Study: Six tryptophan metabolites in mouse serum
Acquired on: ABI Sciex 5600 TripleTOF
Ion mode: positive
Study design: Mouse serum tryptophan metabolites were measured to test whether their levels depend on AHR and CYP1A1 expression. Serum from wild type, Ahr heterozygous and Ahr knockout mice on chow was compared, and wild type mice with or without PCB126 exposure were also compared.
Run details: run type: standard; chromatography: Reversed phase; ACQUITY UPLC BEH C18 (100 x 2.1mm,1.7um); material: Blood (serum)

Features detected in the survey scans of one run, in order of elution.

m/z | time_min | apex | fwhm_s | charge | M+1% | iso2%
341.0931 | 10.02 | 3.4e2 | 21 | - | - | -
227.0896 | 10.02 | 3.4e2 | 21 | - | - | -
332.2109 | 10.02 | 2.9e2 | 40 | - | - | -
337.2239 | 10.02 | 2.8e2 | 59 | - | - | -
387.1977 | 10.02 | 2.6e2 | 17 | - | - | -
305.1641 | 10.02 | 2.6e2 | 21 | - | - | -
403.1890 | 10.02 | 2.5e2 | 17 | - | - | -
233.1514 | 10.02 | 2.3e2 | 21 | - | - | -
309.1338 | 10.02 | 2.3e2 | 31 | - | - | -
781.5558 | 10.02 | 2.2e2 | 12 | - | - | -
279.0943 | 10.02 | 2.2e2 | 48 | - | - | -
235.1293 | 10.02 | 2.0e2 | 21 | - | - | -
327.1434 | 10.02 | 2.0e2 | 19 | - | - | -
293.1961 | 10.02 | 2.0e2 | 21 | - | - | -
806.5730 | 10.02 | 1.9e2 | 14 | - | - | -
313.1433 | 10.06 | 1.8e2 | 36 | - | - | -
309.1655 | 10.06 | 1.8e2 | 17 | - | - | -
307.1898 | 10.06 | 1.1e2 | 33 | - | - | -
140.9936 | 10.06 | 1.1e2 | 26 | - | - | -
265.1790 | 10.06 | 1.1e2 | 29 | - | - | -
425.1671 | 10.10 | 3.9e2 | 12 | - | - | -
109.1013 | 10.10 | 2.3e2 | 14 | - | - | -
205.0854 | 10.10 | 1.1e2 | 26 | - | - | -
237.1487 | 10.10 | 9.7e1 | 48 | - | - | -
303.1407 | 10.10 | 9.6e1 | 31 | - | - | -
209.1163 | 10.10 | 8.5e1 | 33 | - | - | -
91.5047 | 10.10 | 8.5e1 | 45 | - | - | -
151.0747 | 10.14 | 4.2e2 | 10 | - | - | -
453.3071 | 10.14 | 3.2e2 | 14 | - | - | -
511.3459 | 10.14 | 3.1e2 | 7 | - | - | -
145.9296 | 10.14 | 3.0e2 | 67 | - | - | -
261.1302 | 10.14 | 2.9e2 | 21 | - | - | -
193.1592 | 10.14 | 2.8e2 | 17 | - | - | -
403.2328 | 10.14 | 2.6e2 | 24 | - | - | -
349.1919 | 10.14 | 2.5e2 | 24 | - | - | -
425.3102 | 10.14 | 2.4e2 | 19 | - | - | -
373.1818 | 10.14 | 2.0e2 | 12 | - | - | -
138.9760 | 10.14 | 2.0e2 | 17 | - | - | -
503.3223 | 10.14 | 1.9e2 | 24 | - | - | -
783.5677 | 10.14 | 1.8e2 | 12 | - | - | -
